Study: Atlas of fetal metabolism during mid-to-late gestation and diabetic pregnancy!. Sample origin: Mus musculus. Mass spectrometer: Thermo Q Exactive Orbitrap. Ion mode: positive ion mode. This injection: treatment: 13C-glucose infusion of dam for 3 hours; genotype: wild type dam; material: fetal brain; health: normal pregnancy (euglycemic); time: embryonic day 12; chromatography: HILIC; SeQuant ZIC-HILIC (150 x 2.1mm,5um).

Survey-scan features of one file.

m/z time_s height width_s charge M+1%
538.1650 600 1.5e5 20 1 23
340.0789 600 1.4e5 17 - -
404.0233 600 1.3e5 20 - -
192.0494 600 9.0e4 20 - -
186.9994 600 6.1e4 23 - -
203.0056 600 3.4e4 77 - -
366.1486 600 3.4e4 20 - -
237.1949 600 2.9e4 615 - -
204.0261 600 2.5e4 20 - -
426.0048 600 2.0e4 13 - -
827.9185 600 1.8e4 62 - -
184.0806 600 1.7e4 23 - -
190.0093 600 1.6e4 23 - -
164.9293 600 1.4e4 13 - -
330.0713 600 1.2e4 16 - -
317.1525 600 1.0e4 40 - -
270.1799 600 9.5e3 13 - -
198.1228 600 9.4e3 43 - -
338.3401 600 8.8e3 19 - -
262.1379 604 3.3e4 20 - -
342.2002 604 3.2e4 122 - -
231.0364 604 2.4e4 17 - -
214.0099 604 2.4e4 13 - -
261.1198 604 2.3e4 30 - -
395.0845 604 2.1e4 17 - -
206.0543 604 1.9e4 45 - -
218.1491 604 1.3e4 26 - -
186.1115 604 9.8e3 540 - -
221.0730 604 8.3e3 29 - -
157.0851 604 8.2e3 50 - -
250.0496 607 1.3e5 26 - -
238.0367 607 7.2e4 17 - -
147.1121 607 6.3e4 23 - -
399.1424 607 6.0e4 23 - -
212.0110 607 5.8e4 39 - -
74.0968 607 2.5e4 39 - -
571.5632 607 2.3e4 17 - -
291.0809 607 2.3e4 17 - -
193.0940 607 1.6e4 33 - -
749.0761 607 1.4e4 20 - -
89.1075 607 1.3e4 20 - -
277.1977 607 1.2e4 160 - -
170.1280 607 1.2e4 62 - -
180.0859 607 1.2e4 116 - -
256.1742 607 1.0e4 27 - -
308.0802 610 2.1e5 13 2 44
669.0755 610 1.3e5 17 1 39
651.1094 610 5.8e4 20 1 40
824.2421 610 4.7e4 17 1 39
146.1645 610 4.5e4 20 - -
877.6397 610 2.9e4 13 - -
484.1138 610 2.4e4 17 - -
153.2873 610 2.1e4 13 - -
439.2084 610 1.7e4 17 - -
284.0514 610 1.6e4 17 - -
201.1587 610 1.4e4 87 - -
104.0422 610 1.3e4 37 - -
143.1173 610 1.2e4 20 - -
274.1746 610 1.1e4 13 - -
106.0497 610 9.0e3 61 - -
277.1014 613 9.2e4 17 1 15
537.0962 613 8.4e4 20 2 43
590.0861 613 7.3e4 20 1 26
613.1957 613 5.5e4 20 - -
657.1202 613 4.5e4 23 1 28
235.1163 613 3.4e4 598 - -
176.0910 613 2.8e4 106 - -
828.5863 613 2.3e4 49 - -
320.1072 613 1.4e4 13 - -
171.0874 613 1.3e4 23 - -
213.0644 613 1.3e4 45 - -
271.2253 613 1.1e4 39 - -
447.3444 613 1.0e4 43 - -
410.1817 613 9.6e3 23 - -
103.0866 613 8.4e3 130 - -
212.1254 617 1.2e5 40 - -
212.1047 617 1.2e5 70 - -
746.0941 617 1.1e5 20 1 24
382.1983 617 6.1e4 30 1 20
355.0170 617 4.7e4 17 - -
204.1465 617 4.6e4 23 - -
212.1076 617 4.2e4 74 - -
556.1348 617 3.5e4 16 - -
380.0736 617 2.6e4 16 - -
203.1393 617 2.5e4 23 - -
188.1147 617 2.5e4 13 - -
195.0243 617 2.4e4 16 - -
203.1171 617 2.2e4 20 - -
375.2216 617 1.6e4 13 - -
372.0432 617 1.6e4 13 - -
300.1902 617 1.5e4 27 - -
263.0859 620 2.3e5 17 1 12
104.1181 620 1.5e5 13 - -
612.1241 620 1.3e5 20 - -
273.1464 620 7.8e4 27 - -
733.1038 620 7.0e4 20 1 29
301.1507 620 2.9e4 13 - -
467.9942 620 2.1e4 20 - -
711.1227 623 1.8e5 17 1 28
104.0949 623 1.4e5 20 - -
